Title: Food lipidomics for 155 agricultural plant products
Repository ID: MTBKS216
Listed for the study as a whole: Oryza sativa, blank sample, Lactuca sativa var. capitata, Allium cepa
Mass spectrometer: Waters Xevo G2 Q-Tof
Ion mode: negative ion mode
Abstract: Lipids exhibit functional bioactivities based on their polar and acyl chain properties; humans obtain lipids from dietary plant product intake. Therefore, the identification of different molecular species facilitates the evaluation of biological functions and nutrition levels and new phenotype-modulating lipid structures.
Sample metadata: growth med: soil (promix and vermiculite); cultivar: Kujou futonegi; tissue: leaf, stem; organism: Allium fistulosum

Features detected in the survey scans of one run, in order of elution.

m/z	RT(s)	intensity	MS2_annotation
771.571	305	1.7e3
109.040	306	1.2e3
178.843	306	2.3e3
790.636	306	2.5e3
197.805	307	1.2e3
969.525	307	4.5e3
859.616	308	8.4e2
803.627	308	2.2e3
802.630	308	3.9e3
609.560	308	3.0e3
883.544	308	2.0e3
180.843	310	9.4e2
1051.515	310	5.9e3
395.396	310	1.1e3
219.845	310	8.4e2
1053.518	311	3.2e3
927.511	311	2.4e3
1288.938	311	1.5e3
197.809	311	1.2e3
981.535	311	1.1e3
951.551	312	1.4e4
952.551	312	1.0e4
927.503	312	3.2e3
939.694	312	2.7e3
938.755	312	2.0e3
1287.918	312	1.3e3
180.839	312	1.2e3
1079.411	312	1.0e3
195.811	312	8.8e2
937.534	314	4.8e5
954.535	314	5.2e3
989.504	314	2.6e3
1081.412	314	1.4e3
943.544	314	1.2e3
1037.456	314	1.0e3
987.559	316	1.5e3
1052.515	317	5.1e3
888.680	317	3.3e3
1054.518	317	1.7e3
842.671	317	1.1e3
976.556	318	2.3e3
1006.541	318	1.0e3
1005.531	318	1.0e3
1005.516	319	1.0e3
804.650	320	3.9e3
879.639	320	1.4e3
109.040	321	8.5e2
700.605	321	2.0e3
690.581	322	9.8e2
690.586	323	1.2e3
654.613	323	8.5e2
671.463	323	1.1e3
857.632	324	9.1e2
842.592	324	9.1e2
826.574	324	9.6e2
797.592	324	9.3e2
180.839	324	8.8e2
682.599	325	2.9e3
158.974	325	1.4e3
699.595	325	1.2e3
870.669	325	1.6e3
860.640	325	1.7e3
796.583	325	1.1e3
811.625	325	3.0e3
672.574	325	1.0e3
197.807	326	1.0e3
712.616	326	9.3e2
974.715	326	9.0e2
765.621	326	3.3e3
573.454	326	3.0e3
1000.739	328	1.3e3
616.532	328	1.9e4
606.503	328	3.7e3
633.524	328	1.3e3
570.527	329	4.5e4
810.602	329	1.0e3
892.672	329	1.0e3
798.603	332	9.9e3	PE 40:2, C45H86NO8P [M-H]-
788.649	332	1.8e3
976.562	332	8.7e2
937.535	333	2.7e4
531.439	333	3.6e3
954.533	333	2.1e3
1051.511	333	1.7e3
928.515	333	1.2e3
927.507	333	1.2e3
989.496	333	1.1e3
977.546	333	9.3e2
951.534	333	8.4e2
195.807	334	1.3e3
955.524	334	1.1e3
675.588	337	1.3e3
637.596	337	1.0e3
684.615	337	5.8e3
701.608	337	1.9e3
674.587	337	1.8e3
676.579	337	1.1e3
180.839	337	1.1e3
638.598	338	9.8e2
898.646	338	1.2e3
